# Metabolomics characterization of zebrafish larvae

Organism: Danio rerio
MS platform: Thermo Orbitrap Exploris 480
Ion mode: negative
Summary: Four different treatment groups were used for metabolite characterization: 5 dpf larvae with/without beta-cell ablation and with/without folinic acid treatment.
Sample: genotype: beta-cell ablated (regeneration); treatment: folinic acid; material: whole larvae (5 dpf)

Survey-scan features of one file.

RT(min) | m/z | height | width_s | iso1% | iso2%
2.89 | 485.239 | 8.6e4 | 3 | - | -
2.89 | 741.902 | 8.6e4 | 3 | - | -
2.89 | 162.023 | 8.1e4 | 7 | - | -
2.89 | 279.233 | 8.0e4 | 3 | - | -
2.89 | 215.050 | 7.7e4 | 3 | - | -
2.89 | 307.618 | 6.0e4 | 4 | - | -
2.90 | 250.014 | 4.5e5 | 5 | - | -
2.90 | 415.264 | 3.7e5 | 3 | 17 | -
2.90 | 356.098 | 3.6e5 | 4 | - | -
2.90 | 461.114 | 3.4e5 | 5 | 23 | -
2.90 | 95.025 | 3.1e5 | 105 | - | -
2.90 | 611.379 | 2.3e5 | 5 | 37 | -
2.90 | 407.218 | 2.0e5 | 4 | 72 | -
2.90 | 459.098 | 1.7e5 | 4 | - | -
2.90 | 452.278 | 1.6e5 | 3 | - | -
2.90 | 432.677 | 1.2e5 | 3 | - | -
2.90 | 580.362 | 1.0e5 | 3 | - | -
2.90 | 290.644 | 1.0e5 | 3 | - | -
2.90 | 602.302 | 1.0e5 | 5 | - | -
2.90 | 591.317 | 9.4e4 | 4 | - | -
2.90 | 467.231 | 8.7e4 | 5 | - | -
2.90 | 510.283 | 8.6e4 | 4 | - | -
2.90 | 745.384 | 8.5e4 | 3 | - | -
2.90 | 313.120 | 8.3e4 | 4 | - | -
2.90 | 538.314 | 8.1e4 | 4 | - | -
2.90 | 348.157 | 7.8e4 | 4 | - | -
2.90 | 476.278 | 7.7e4 | 5 | - | -
2.90 | 491.324 | 7.6e4 | 4 | - | -
2.90 | 605.333 | 6.8e4 | 7 | - | -
2.90 | 815.443 | 6.2e4 | 3 | - | -
2.90 | 215.014 | 6.2e4 | 11 | - | -
2.90 | 606.335 | 6.1e4 | 5 | - | -
2.91 | 481.247 | 1.5e5 | 7 | 51 | -
2.91 | 210.044 | 6.8e4 | 6 | - | -
2.92 | 202.066 | 6.7e4 | 3 | - | -
2.94 | 372.130 | 6.5e5 | 7 | 18 | -
2.94 | 386.146 | 3.3e5 | 7 | 17 | -
2.94 | 172.098 | 3.2e5 | 16 | - | -
2.94 | 362.101 | 2.8e5 | 10 | 17 | 30
2.94 | 96.970 | 1.4e5 | 21 | - | -
2.94 | 480.239 | 1.1e5 | 5 | 66 | -
2.95 | 343.206 | 2.3e5 | 4 | 22 | -
2.95 | 278.090 | 2.2e5 | 18 | - | -
2.95 | 720.897 | 1.4e5 | 5 | 49 | -
2.95 | 761.516 | 1.3e5 | 19 | - | -
2.95 | 848.544 | 1.3e5 | 20 | - | -
2.96 | 134.061 | 2.2e5 | 12 | - | -
2.96 | 246.038 | 1.3e5 | 16 | - | -
2.96 | 280.086 | 9.2e4 | 31 | - | -
2.96 | 230.071 | 7.4e4 | 10 | - | -
2.97 | 257.049 | 1.8e5 | 15 | - | -
2.97 | 200.129 | 1.2e5 | 16 | - | -
2.98 | 85.004 | 6.3e5 | 6 | - | -
2.99 | 87.009 | 5.2e5 | 5 | - | -
2.99 | 117.056 | 4.1e5 | 4 | - | -
2.99 | 141.019 | 3.4e5 | 5 | - | -
2.99 | 180.055 | 7.1e4 | 12 | - | -
3.00 | 85.030 | 4.7e5 | 6 | - | -
3.00 | 79.030 | 3.0e5 | 10 | - | -
3.00 | 87.045 | 2.7e5 | 16 | - | -
3.00 | 127.001 | 1.3e5 | 36 | - | -
3.00 | 181.122 | 1.2e5 | 14 | - | -
3.00 | 321.046 | 9.6e4 | 12 | - | -
3.00 | 144.923 | 9.3e4 | 32 | - | -
3.00 | 302.034 | 8.1e4 | 10 | - | -
3.00 | 184.036 | 7.3e4 | 11 | - | -
3.02 | 119.035 | 1.4e5 | 42 | - | -
3.02 | 134.047 | 7.7e4 | 57 | - | -
3.03 | 744.518 | 4.5e5 | 20 | 41 | -
3.03 | 248.005 | 9.7e4 | 29 | - | -
3.03 | 849.548 | 9.1e4 | 21 | - | -
3.03 | 400.307 | 8.8e4 | 16 | - | -
3.03 | 787.532 | 7.2e4 | 20 | - | -
3.04 | 170.021 | 4.6e5 | 19 | - | -
3.04 | 224.060 | 2.4e5 | 19 | - | -
3.04 | 266.015 | 2.2e5 | 34 | - | -
3.04 | 109.986 | 1.5e5 | 35 | - | -
3.04 | 888.564 | 1.2e5 | 20 | - | -
3.04 | 288.929 | 1.0e5 | 17 | - | -
3.05 | 389.055 | 2.6e5 | 34 | - | -
3.05 | 99.009 | 2.1e5 | 7 | - | -
3.05 | 286.003 | 1.7e5 | 15 | - | -
3.05 | 270.008 | 1.1e5 | 16 | - | -
3.05 | 173.009 | 1.1e5 | 26 | - | -
3.05 | 158.082 | 9.5e4 | 22 | - | -
3.05 | 214.028 | 7.8e4 | 15 | - | -
3.06 | 141.019 | 3.9e5 | 4 | - | -
3.06 | 861.549 | 3.5e5 | 19 | - | -
3.06 | 786.529 | 1.4e5 | 20 | - | -
3.06 | 284.934 | 9.1e4 | 28 | - | -
3.06 | 291.018 | 8.8e4 | 24 | - | -
3.07 | 179.038 | 8.9e4 | 41 | - | -
3.07 | 302.945 | 6.8e4 | 27 | - | -
3.07 | 89.015 | 6.2e4 | 19 | - | -
3.10 | 277.156 | 3.5e5 | 7 | 17 | -
3.11 | 99.009 | 2.3e5 | 3 | - | -
3.11 | 165.041 | 1.1e5 | 15 | - | -
3.12 | 94.981 | 2.8e5 | 3 | - | -
3.12 | 117.929 | 1.1e5 | 44 | - | -
3.12 | 165.023 | 1.1e5 | 36 | - | -
3.12 | 371.044 | 6.8e4 | 25 | - | -
3.14 | 313.079 | 2.9e5 | 17 | - | -
3.14 | 100.934 | 1.3e5 | 33 | - | -
3.14 | 229.029 | 6.0e4 | 13 | - | -
3.15 | 85.004 | 6.1e5 | 4 | 3 | -
3.15 | 141.019 | 4.6e5 | 5 | 9 | -
3.15 | 97.030 | 2.5e5 | 10 | - | -
3.15 | 339.088 | 6.3e4 | 18 | - | -
3.16 | 85.030 | 5.1e5 | 9 | - | -
3.16 | 730.466 | 7.4e4 | 16 | 37 | -
3.16 | 371.026 | 6.1e4 | 23 | - | -
3.16 | 119.017 | 6.0e4 | 19 | - | -
3.18 | 87.009 | 6.5e5 | 17 | - | -
3.18 | 112.986 | 3.7e5 | 27 | - | -
3.18 | 308.062 | 1.1e5 | 25 | - | -
3.19 | 164.035 | 1.3e5 | 22 | - | -
3.19 | 325.311 | 7.1e4 | 18 | - | -
3.20 | 862.557 | 3.4e5 | 27 | - | -
3.20 | 899.565 | 8.0e4 | 16 | - | -
3.22 | 188.050 | 6.1e4 | 16 | - | -
3.23 | 85.004 | 7.1e5 | 14 | - | -
3.23 | 202.091 | 6.4e4 | 10 | - | -
3.26 | 170.997 | 5.5e5 | 18 | 5 | -
3.26 | 190.055 | 2.3e5 | 16 | - | -
3.26 | 305.052 | 1.1e5 | 23 | - | -
3.26 | 300.011 | 7.0e4 | 11 | - | -
3.29 | 85.030 | 5.1e5 | 7 | - | -
3.29 | 331.035 | 2.9e5 | 16 | - | -
3.29 | 97.030 | 2.7e5 | 8 | - | -
3.29 | 280.997 | 2.4e5 | 14 | - | -
3.30 | 106.041 | 2.4e5 | 16 | - | -
3.30 | 160.935 | 9.8e4 | 28 | - | -
3.30 | 173.082 | 7.7e4 | 32 | - | -
3.32 | 315.003 | 8.4e4 | 12 | - | -
3.32 | 321.083 | 7.6e4 | 27 | - | -
3.32 | 403.070 | 6.6e4 | 25 | - | -
3.34 | 299.008 | 6.0e5 | 16 | - | -
3.34 | 99.009 | 3.4e5 | 15 | - | -
3.34 | 106.041 | 2.4e5 | 8 | - | -
3.34 | 863.564 | 2.1e5 | 18 | 38 | -
3.34 | 271.166 | 1.8e5 | 18 | - | -
3.34 | 775.550 | 1.6e5 | 18 | 51 | 20
3.34 | 320.956 | 1.4e5 | 14 | 21 | -
3.34 | 137.986 | 7.7e4 | 38 | - | -
3.34 | 227.202 | 6.4e4 | 14 | - | -
3.35 | 85.030 | 6.5e5 | 8 | - | -
3.35 | 280.031 | 2.7e5 | 27 | - | -
3.35 | 298.042 | 1.5e5 | 29 | - | -
3.35 | 313.024 | 1.4e5 | 12 | - | -
3.35 | 838.553 | 1.1e5 | 38 | 40 | -
3.35 | 228.945 | 1.0e5 | 12 | - | -
3.35 | 335.099 | 1.0e5 | 10 | - | -
3.35 | 421.081 | 1.0e5 | 28 | - | -
3.35 | 352.013 | 8.2e4 | 22 | - | -
3.35 | 150.020 | 7.2e4 | 21 | - | -
3.35 | 395.047 | 7.2e4 | 13 | - | -
3.35 | 318.940 | 6.8e4 | 21 | - | -
3.35 | 407.047 | 6.1e4 | 18 | - | -
3.38 | 88.004 | 3.7e5 | 5 | - | -
3.38 | 129.019 | 2.4e5 | 13 | - | -
3.40 | 105.038 | 7.6e4 | 33 | - | -
3.43 | 126.965 | 5.0e5 | 124 | - | -
3.43 | 202.066 | 7.2e4 | 22 | - | -
3.43 | 202.091 | 6.4e4 | 5 | - | -
3.46 | 172.958 | 2.5e5 | 7 | - | -
3.46 | 132.047 | 2.1e5 | 18 | - | -
3.46 | 268.167 | 1.9e5 | 20 | - | -
3.46 | 260.041 | 1.1e5 | 38 | - | -
3.48 | 788.545 | 4.0e5 | 16 | 51 | 13
3.48 | 626.346 | 2.1e5 | 9 | - | -
3.48 | 613.333 | 1.2e5 | 10 | - | -
3.48 | 594.377 | 6.4e4 | 4 | - | -
3.48 | 774.492 | 6.1e4 | 14 | 41 | -
3.49 | 311.296 | 2.4e5 | 14 | 24 | -
3.49 | 566.346 | 2.3e5 | 9 | 34 | -
3.49 | 97.030 | 2.3e5 | 10 | - | -
3.49 | 174.982 | 7.4e4 | 23 | - | -
3.51 | 609.331 | 5.4e5 | 14 | 34 | 14
3.51 | 199.025 | 2.9e5 | 35 | - | -
3.51 | 153.869 | 2.1e5 | 5 | - | -
3.51 | 155.866 | 1.4e5 | 4 | - | -
3.51 | 470.130 | 7.0e4 | 7 | - | -
3.52 | 85.030 | 5.8e5 | 12 | - | -
3.52 | 79.030 | 3.9e5 | 25 | - | -
3.52 | 201.004 | 2.7e5 | 37 | - | -
3.52 | 186.031 | 2.3e5 | 44 | - | -
3.52 | 580.362 | 2.2e5 | 6 | 29 | -
3.52 | 293.056 | 1.9e5 | 20 | - | -
3.52 | 384.250 | 1.6e5 | 7 | 27 | -
3.52 | 197.032 | 1.5e5 | 23 | - | -
3.52 | 396.348 | 1.3e5 | 12 | 27 | -
3.52 | 268.023 | 9.8e4 | 34 | - | -
3.52 | 398.266 | 8.6e4 | 4 | - | -
3.52 | 337.311 | 8.4e4 | 10 | 34 | -
3.52 | 591.378 | 7.8e4 | 7 | - | -
3.52 | 149.994 | 7.7e4 | 7 | - | -
3.52 | 627.349 | 6.7e4 | 9 | - | -
3.53 | 563.347 | 5.8e5 | 8 | 29 | -
3.53 | 141.019 | 5.6e5 | 32 | - | -
3.53 | 208.935 | 3.7e5 | 4 | - | -
3.53 | 97.030 | 2.9e5 | 25 | - | -
3.53 | 221.030 | 2.7e5 | 20 | - | -
3.53 | 381.251 | 2.6e5 | 8 | 20 | -
3.53 | 117.019 | 2.1e5 | 16 | - | -
3.53 | 215.129 | 2.1e5 | 20 | - | -
3.53 | 194.906 | 1.7e5 | 3 | - | -
3.53 | 214.028 | 1.5e5 | 11 | - | -
3.53 | 210.932 | 1.4e5 | 3 | - | -
3.53 | 605.300 | 1.4e5 | 14 | - | -
3.53 | 286.912 | 1.2e5 | 3 | - | -
3.53 | 196.029 | 1.1e5 | 14 | - | -
3.53 | 312.073 | 1.1e5 | 3 | - | -
3.53 | 316.167 | 8.4e4 | 9 | - | -
3.53 | 254.093 | 7.9e4 | 14 | - | -
3.53 | 262.141 | 7.2e4 | 14 | - | -
3.54 | 92.928 | 3.7e5 | 4 | - | -
3.56 | 85.004 | 7.2e5 | 11 | - | -
3.61 | 379.333 | 7.3e4 | 17 | - | -
3.62 | 85.004 | 6.7e5 | 5 | - | -
3.63 | 94.925 | 4.5e5 | 29 | - | -
3.63 | 261.138 | 4.4e5 | 14 | - | -
3.63 | 135.895 | 4.2e5 | 18 | - | -
3.63 | 120.032 | 2.9e5 | 8 | - | -
3.63 | 222.983 | 1.5e5 | 24 | - | -
3.63 | 263.134 | 1.3e5 | 14 | - | -
3.63 | 132.954 | 1.2e5 | 18 | - | -
3.63 | 255.995 | 8.6e4 | 20 | - | -
3.63 | 279.004 | 6.2e4 | 20 | - | -
3.64 | 558.312 | 5.9e5 | 9 | 32 | -
3.64 | 92.928 | 5.4e5 | 7 | - | -
3.64 | 220.986 | 4.3e5 | 30 | - | -
3.64 | 258.055 | 3.5e5 | 8 | - | -
3.64 | 256.988 | 3.5e5 | 25 | - | -
3.64 | 269.007 | 3.1e5 | 31 | - | -
3.64 | 88.004 | 3.1e5 | 10 | - | -
3.64 | 129.019 | 2.9e5 | 32 | - | -
3.64 | 218.970 | 1.8e5 | 18 | - | -
3.64 | 860.500 | 1.6e5 | 9 | - | -
3.64 | 169.834 | 1.6e5 | 22 | - | -
3.64 | 332.059 | 1.2e5 | 16 | - | -
3.64 | 314.066 | 1.1e5 | 7 | - | -
3.64 | 582.334 | 9.1e4 | 6 | - | -
3.64 | 577.289 | 9.0e4 | 6 | - | -
3.64 | 862.502 | 8.9e4 | 9 | - | -
3.64 | 277.007 | 7.6e4 | 25 | - | -
3.64 | 250.997 | 7.5e4 | 14 | - | -
3.64 | 526.292 | 7.3e4 | 16 | - | -
3.64 | 295.052 | 7.1e4 | 18 | - | -
3.65 | 377.222 | 1.8e5 | 28 | - | -
3.65 | 167.837 | 1.3e5 | 14 | - | -
3.65 | 355.091 | 7.3e4 | 28 | - | -
3.65 | 178.859 | 7.0e4 | 23 | - | -
3.65 | 208.061 | 6.6e4 | 7 | - | -
3.66 | 171.831 | 8.8e4 | 18 | - | -
3.66 | 202.091 | 5.9e4 | 14 | - | -
3.68 | 95.014 | 8.6e4 | 61 | - | -
3.69 | 436.283 | 7.1e5 | 12 | - | -
3.69 | 584.349 | 5.4e5 | 10 | 28 | 34
3.69 | 576.286 | 1.9e5 | 16 | - | -
3.69 | 236.981 | 1.2e5 | 24 | - | -
3.69 | 271.004 | 1.1e5 | 29 | - | -
3.69 | 134.865 | 1.0e5 | 27 | - | -
3.69 | 144.923 | 8.6e4 | 10 | - | -
3.70 | 258.057 | 3.1e5 | 3 | - | -
3.70 | 464.314 | 1.7e5 | 9 | 22 | -
3.70 | 132.868 | 1.2e5 | 19 | - | -
3.70 | 256.013 | 1.1e5 | 30 | - | -
3.73 | 79.030 | 3.9e5 | 7 | - | -
3.73 | 89.024 | 1.3e5 | 18 | - | -
3.73 | 256.043 | 6.4e4 | 6 | - | -
3.74 | 92.928 | 5.1e5 | 13 | - | -
3.74 | 208.935 | 3.3e5 | 22 | - | -
3.74 | 173.004 | 2.7e5 | 40 | - | -
3.74 | 193.035 | 1.8e5 | 3 | - | -
3.74 | 437.287 | 1.6e5 | 11 | - | -
3.74 | 254.045 | 1.1e5 | 21 | - | -
3.74 | 375.304 | 1.0e5 | 14 | - | -
3.74 | 542.302 | 6.6e4 | 13 | - | -
3.74 | 96.922 | 6.2e4 | 26 | - | -
3.76 | 524.278 | 6.5e5 | 17 | 35 | -
3.76 | 554.302 | 6.4e5 | 14 | 29 | -
3.76 | 85.029 | 4.2e5 | 3 | - | -
3.76 | 565.362 | 3.2e5 | 7 | 29 | -
3.76 | 185.004 | 1.9e5 | 29 | - | -
3.76 | 257.064 | 1.3e5 | 23 | - | -
3.76 | 568.362 | 1.3e5 | 5 | 27 | -
3.76 | 582.378 | 1.1e5 | 8 | - | -
3.76 | 861.503 | 1.0e5 | 5 | - | -
3.76 | 190.039 | 7.9e4 | 30 | - | -
3.76 | 277.156 | 6.6e4 | 10 | - | -
3.77 | 544.318 | 5.1e5 | 8 | - | -
3.77 | 286.912 | 7.7e4 | 9 | - | -
3.79 | 540.331 | 1.9e5 | 11 | 25 | 18
3.79 | 528.286 | 1.8e5 | 12 | 29 | -
3.79 | 210.932 | 1.4e5 | 21 | - | -
3.79 | 659.057 | 1.0e5 | 15 | 46 | 61
3.79 | 562.336 | 7.9e4 | 9 | - | -
3.80 | 183.007 | 4.5e5 | 24 | - | -
3.80 | 158.939 | 4.1e5 | 16 | - | -
3.80 | 554.345 | 2.4e5 | 10 | 37 | -
3.80 | 241.030 | 2.3e5 | 31 | - | -
3.80 | 546.315 | 2.2e5 | 8 | 21 | -
3.80 | 612.380 | 1.7e5 | 8 | 36 | 33
3.80 | 70.946 | 1.6e5 | 12 | - | -
3.80 | 72.943 | 1.5e5 | 11 | - | -
3.80 | 545.321 | 1.4e5 | 7 | - | -
3.80 | 142.973 | 1.3e5 | 12 | - | -
3.80 | 572.349 | 1.2e5 | 8 | - | -
3.80 | 277.060 | 9.2e4 | 26 | - | -
3.80 | 588.260 | 8.4e4 | 9 | - | -
3.80 | 193.979 | 8.1e4 | 13 | - | -
3.80 | 87.973 | 6.1e4 | 12 | - | -
3.81 | 85.004 | 6.1e5 | 5 | - | -
3.83 | 233.030 | 4.4e5 | 31 | - | -
3.83 | 538.335 | 2.6e5 | 10 | 16 | -
3.83 | 534.305 | 1.6e5 | 9 | - | -
3.83 | 195.976 | 1.4e5 | 12 | - | -
3.83 | 176.028 | 8.1e4 | 16 | - | -
3.83 | 492.346 | 7.7e4 | 8 | - | -
3.83 | 217.029 | 6.5e4 | 26 | - | -
3.85 | 358.017 | 2.2e5 | 12 | - | -
3.85 | 586.366 | 1.4e5 | 8 | 35 | 44
3.85 | 504.309 | 6.4e4 | 10 | - | -
3.87 | 94.991 | 8.4e4 | 17 | - | -
3.87 | 99.926 | 7.7e4 | 7 | - | -
3.88 | 85.004 | 5.8e5 | 5 | - | -
3.88 | 80.975 | 2.7e5 | 18 | - | -
3.88 | 88.004 | 2.6e5 | 7 | - | -
3.88 | 174.861 | 7.8e4 | 21 | - | -
3.89 | 506.325 | 6.0e5 | 8 | 29 | -
3.89 | 498.263 | 9.4e4 | 15 | 37 | -
3.89 | 492.310 | 7.0e4 | 7 | - | -
3.89 | 177.023 | 6.6e4 | 21 | - | -
3.90 | 888.516 | 3.6e5 | 13 | 44 | 15
3.90 | 124.991 | 3.4e5 | 4 | - | -
3.90 | 82.972 | 1.6e5 | 18 | - | -
3.90 | 182.054 | 1.5e5 | 16 | - | -
3.90 | 343.072 | 1.2e5 | 7 | - | -
3.90 | 140.976 | 1.2e5 | 12 | - | -
3.90 | 516.286 | 1.2e5 | 8 | - | -
3.90 | 197.973 | 7.5e4 | 3 | - | -
3.91 | 166.018 | 2.7e5 | 14 | - | -
3.91 | 516.323 | 2.0e5 | 6 | 30 | 36
3.91 | 291.018 | 1.7e5 | 8 | - | -
3.91 | 194.906 | 1.4e5 | 22 | - | -
3.91 | 286.003 | 1.4e5 | 9 | - | -
3.91 | 180.860 | 1.0e5 | 26 | - | -
3.91 | 224.999 | 7.1e4 | 33 | - | -
3.91 | 234.034 | 5.9e4 | 20 | - | -
3.91 | 302.034 | 5.9e4 | 8 | - | -
3.93 | 221.081 | 1.5e5 | 28 | - | -
3.93 | 93.021 | 1.4e5 | 14 | - | -
3.93 | 71.014 | 9.8e4 | 14 | - | -
3.93 | 167.035 | 7.3e4 | 18 | - | -
3.93 | 241.012 | 7.0e4 | 10 | - | -
3.93 | 538.268 | 6.3e4 | 7 | - | -
3.93 | 176.859 | 6.2e4 | 10 | - | -
3.94 | 332.045 | 5.3e5 | 8 | 18 | -
3.94 | 887.519 | 4.2e5 | 13 | - | -
3.94 | 494.325 | 3.0e5 | 7 | 32 | -
3.94 | 300.040 | 1.4e5 | 8 | - | -
3.94 | 183.056 | 1.3e5 | 7 | - | -
3.94 | 279.093 | 9.9e4 | 24 | - | -
3.94 | 177.860 | 8.8e4 | 16 | - | -
3.94 | 838.512 | 8.2e4 | 13 | - | -
3.94 | 640.411 | 6.1e4 | 9 | - | -
3.95 | 375.225 | 4.8e5 | 10 | - | -
3.95 | 466.294 | 2.8e5 | 7 | 26 | -
3.95 | 223.002 | 1.9e5 | 36 | - | -
3.95 | 132.900 | 1.6e5 | 14 | - | -
3.95 | 112.999 | 1.5e5 | 8 | - | -
3.95 | 100.934 | 1.3e5 | 3 | - | -
3.95 | 111.020 | 1.3e5 | 22 | - | -
3.95 | 115.004 | 1.2e5 | 13 | - | -
3.95 | 476.278 | 1.1e5 | 12 | - | -
3.95 | 329.055 | 1.1e5 | 7 | - | -
3.95 | 144.923 | 1.0e5 | 5 | - | -
3.95 | 328.045 | 1.0e5 | 25 | - | -
3.95 | 502.271 | 9.9e4 | 9 | - | -
3.95 | 195.044 | 7.3e4 | 14 | - | -
3.96 | 808.492 | 6.4e5 | 22 | 49 | 18
3.96 | 116.929 | 5.5e5 | 8 | - | -
3.96 | 258.056 | 4.0e5 | 18 | 14 | 37
3.96 | 152.002 | 3.7e5 | 9 | - | -
3.96 | 130.957 | 3.2e5 | 41 | - | -
3.96 | 508.341 | 3.1e5 | 8 | 26 | -
3.96 | 441.081 | 2.9e5 | 9 | 24 | 45
3.96 | 199.011 | 2.5e5 | 11 | - | -
3.96 | 116.024 | 2.0e5 | 16 | - | -
3.96 | 192.067 | 1.7e5 | 12 | - | -
3.96 | 137.892 | 1.5e5 | 8 | - | -
3.96 | 87.020 | 1.3e5 | 8 | - | -
3.96 | 222.089 | 1.2e5 | 27 | - | -
3.96 | 145.014 | 1.1e5 | 17 | - | -
3.96 | 251.081 | 9.7e4 | 11 | - | -
3.96 | 205.035 | 9.3e4 | 17 | - | -
3.96 | 152.047 | 7.4e4 | 8 | - | -
3.96 | 202.091 | 7.1e4 | 17 | - | -
3.96 | 182.004 | 6.9e4 | 7 | - | -
3.96 | 285.002 | 6.1e4 | 13 | - | -
